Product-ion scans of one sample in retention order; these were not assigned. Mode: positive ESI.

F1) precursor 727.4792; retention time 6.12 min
ProductMz: 200.1012,215.1749,400.2562,446.9557,463.2742,463.3531,577.2897,641.3356,642.3722,684.2028
rel_int: 871,552,431,517,483,508,586,1000,448,534

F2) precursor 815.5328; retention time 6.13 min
ProductMz: 147.1181,187.1475,285.2596,313.2689,423.3652,459.3759,463.3534,464.3571,510.8546,811.5591
rel_int: 309,261,387,256,546,333,1000,290,314,285

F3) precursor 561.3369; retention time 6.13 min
ProductMz: 142.9443,173.1269,187.1491,323.2773,423.3653,463.3522,464.3567,465.3559,481.3604,482.3680
rel_int: 81,46,65,93,87,1000,344,53,203,46

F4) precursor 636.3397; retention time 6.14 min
ProductMz: 129.0113,175.1487,423.3475,463.3543,464.3565,560.2703,575.2556,577.2866,578.2949,634.4442
rel_int: 278,289,376,1000,335,423,304,593,423,351

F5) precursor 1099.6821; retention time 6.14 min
ProductMz: 323.2731,423.3609,441.3940,463.3539,464.3549,465.3608,481.3648,482.3679,1019.6943,1020.7015
rel_int: 42,179,40,1000,308,52,370,99,87,82

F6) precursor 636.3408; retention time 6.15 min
ProductMz: 291.2356,323.2649,335.1297,423.3550,463.3570,464.3513,481.3622,595.2945,617.4241,634.4512
rel_int: 254,214,222,285,1000,362,273,296,211,556

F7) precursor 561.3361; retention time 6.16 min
ProductMz: 147.1166,201.1625,231.1741,323.2746,423.3562,463.3521,464.3578,465.3621,481.3675,482.3745
rel_int: 52,59,48,61,57,1000,289,134,134,61

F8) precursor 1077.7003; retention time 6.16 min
ProductMz: 201.1603,203.1790,207.1707,215.1783,323.2731,423.3622,424.3661,425.3657,441.3705,442.3820
rel_int: 52,95,70,87,165,1000,359,77,268,61

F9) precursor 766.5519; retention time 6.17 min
ProductMz: 121.0673,131.0789,135.0829,201.1612,203.1817,245.1599,299.1630,309.2605,421.2249,562.1736
rel_int: 890,750,890,750,781,1000,828,937,797,765

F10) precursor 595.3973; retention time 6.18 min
ProductMz: 125.0475,245.0975,291.1926,405.3330,423.3558,446.3500,469.2451,481.3675,583.2991,583.3551
rel_int: 629,607,562,595,820,528,618,1000,674,573

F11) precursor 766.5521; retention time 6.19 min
ProductMz: 247.2070,291.2265,301.2146,313.2776,324.2747,364.0562,441.3801,463.3468,749.5624,763.4407
rel_int: 929,757,786,957,829,829,786,1000,872,929

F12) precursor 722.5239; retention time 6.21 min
ProductMz: 133.0861,150.9959,191.0009,291.2290,302.1492,423.3585,583.2957,624.5001,705.4062,705.4682
rel_int: 402,352,365,1000,346,453,371,352,365,509

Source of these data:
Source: Cyanobacteria
MS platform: maXis
Preparation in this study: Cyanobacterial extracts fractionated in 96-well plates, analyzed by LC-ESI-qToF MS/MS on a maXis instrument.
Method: LC-ESI-qToF MS/MS, maXis
Title: Cyanobacteria
Accession: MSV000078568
